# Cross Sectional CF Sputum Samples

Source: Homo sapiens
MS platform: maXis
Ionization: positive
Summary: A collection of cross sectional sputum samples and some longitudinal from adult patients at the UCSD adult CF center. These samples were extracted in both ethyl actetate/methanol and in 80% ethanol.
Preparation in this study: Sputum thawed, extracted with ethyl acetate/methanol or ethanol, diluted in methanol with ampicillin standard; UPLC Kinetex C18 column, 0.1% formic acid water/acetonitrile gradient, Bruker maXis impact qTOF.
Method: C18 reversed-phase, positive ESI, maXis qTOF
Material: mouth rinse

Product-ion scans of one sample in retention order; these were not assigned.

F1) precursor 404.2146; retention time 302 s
77.0190 8
83.0318 8
95.0651 9
147.1039 6
173.1157 7
175.0033 86
176.0019 15
181.0130 7
184.0577 6
185.9397 6
193.0176 7
194.0200 8
223.8699 6
227.0670 7
231.0690 11
232.0731 6
271.0409 7
274.8804 8
275.0579 16
276.0616 7
294.7797 7
312.1381 7
331.1256 100
331.1729 7
332.0845 6
332.1324 16
365.2105 7
387.1880 24

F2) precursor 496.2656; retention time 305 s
81.0490 13
95.0688 10
97.0880 12
121.0880 12
128.8463 11
135.0994 12
137.1173 13
151.1356 9
163.0061 10
163.1356 12
168.9093 10
202.0631 10
223.1419 11
251.0533 9
278.9096 11
303.1213 17
303.1494 9
311.2502 72
312.2545 21
326.2446 10
342.2091 10
379.1933 10
437.0352 11
437.1912 100
437.2333 22
438.1860 48
439.1982 16
441.7773 10

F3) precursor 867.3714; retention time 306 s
437.1839 4
453.1643 100
453.2630 2
454.1664 33
455.1629 14
455.2275 2
456.1757 3
605.5491 2

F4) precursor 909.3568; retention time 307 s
86.0741 4
104.0091 4
200.0419 4
265.0749 4
277.0103 3
282.8141 4
293.9474 3
311.2489 13
337.9747 3
431.0338 3
434.2924 3
437.1909 100
437.2498 4
438.1924 33
439.1997 5
439.2362 6
440.9336 3
454.1722 4
472.1787 3
487.1553 3
490.1578 3
495.1477 17
496.1531 6
497.1512 15
498.1489 4
499.1595 8
838.3219 3
894.0113 3

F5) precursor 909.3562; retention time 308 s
135.0613 5
169.0851 6
203.0222 5
304.9242 6
338.1137 5
382.3198 5
395.9702 5
415.2052 5
437.1894 100
437.2724 7
438.1921 39
438.2662 5
439.1950 11
442.1535 5
448.2017 5
489.1732 5
491.1323 5
495.1476 35
496.2391 5
499.1636 6
500.1722 5
507.1447 4
600.9478 4
624.5121 5
681.1260 5
758.4686 6
794.1242 5
853.4235 4

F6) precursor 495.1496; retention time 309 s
86.0741 8
88.0182 8
98.9667 11
123.0984 7
124.9865 11
133.0712 9
141.1201 7
160.9995 7
162.0379 8
182.9993 8
184.0626 38
185.0597 8
206.9444 7
212.1589 6
233.0615 11
269.0677 9
284.8875 8
303.1038 7
311.2561 7
323.0531 11
338.0186 7
367.1621 7
405.2728 7
422.2676 12
437.1894 100
438.1865 20
439.1693 8
439.1962 16

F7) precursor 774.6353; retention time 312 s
86.0759 13
155.0763 12
184.0624 100
185.0658 13
216.1708 12
252.1253 10
256.9207 12
314.7742 13
364.1816 10
365.1309 14
371.2261 11
385.2209 10
389.1953 12
413.8982 11
432.7112 11
437.1865 54
438.1941 17
440.1991 12
483.0177 12
494.2051 12
569.1959 12
591.5754 10
641.8085 11
654.9692 10
660.8840 10
756.4603 12
771.5097 11
774.6254 13

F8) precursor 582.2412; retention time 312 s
89.0415 11
107.9945 17
128.0621 13
133.0115 11
135.0681 11
148.0788 17
167.1054 10
221.1240 13
264.1209 9
267.1601 10
277.0765 8
282.1458 12
287.1601 15
301.1243 15
303.1181 13
313.1082 13
322.8850 12
386.8809 11
419.2702 9
426.0175 11
437.1883 100
437.2318 20
438.1957 38
439.1924 9
455.1767 11
460.1610 8
512.7017 8
517.1721 14

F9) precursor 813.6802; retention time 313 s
86.0783 28
124.9849 13
134.9899 16
184.0621 100
185.0630 13
207.9846 18
248.7307 11
250.0178 13
256.0737 11
267.2607 13
273.1394 10
365.0052 13
384.7839 12
396.9634 11
397.2519 12
398.0692 13
399.9753 10
413.1785 10
419.0056 10
437.1835 69
438.1937 13
471.1596 10
487.0936 15
523.9526 9
552.7686 10
627.0228 10
775.3129 12
813.6790 14

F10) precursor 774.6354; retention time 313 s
164.9152 8
177.0959 7
184.0620 100
185.0639 20
231.1230 9
244.8985 7
254.1463 7
278.1065 9
298.9445 8
343.1472 8
357.0129 9
361.2322 7
422.8475 9
433.0130 8
437.1912 26
438.2030 9
457.1636 9
507.1084 8
512.8051 8
522.0750 11
590.2934 9
605.5488 11
628.9805 13
656.1345 8
675.0792 7
694.0264 9
712.1214 9
715.0527 11

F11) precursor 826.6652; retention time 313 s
124.9849 15
137.8678 13
150.9986 17
171.0995 15
183.9901 12
184.0626 100
184.0953 11
197.1170 18
271.9546 11
272.8208 14
337.1053 13
373.1858 13
409.3527 12
411.2614 15
437.1897 53
438.1854 25
438.2950 13
438.8944 16
439.2110 16
453.1431 15
475.1637 12
517.1674 11
542.8907 14
565.1195 11
586.0460 14
626.0773 14
651.2046 12
664.0970 14

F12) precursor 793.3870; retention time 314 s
86.0815 12
184.0611 13
207.9838 12
229.1538 10
247.1001 12
265.2789 11
266.2512 10
274.8145 14
291.2136 11
298.0312 15
333.2332 12
339.2844 13
341.2999 17
352.2886 10
376.2068 11
378.9417 13
381.1954 13
403.8054 12
437.1884 100
438.1893 31
439.2364 10
477.7546 12
590.5692 11
604.5349 10
605.5468 18
606.5485 31
731.0677 12
774.9704 13
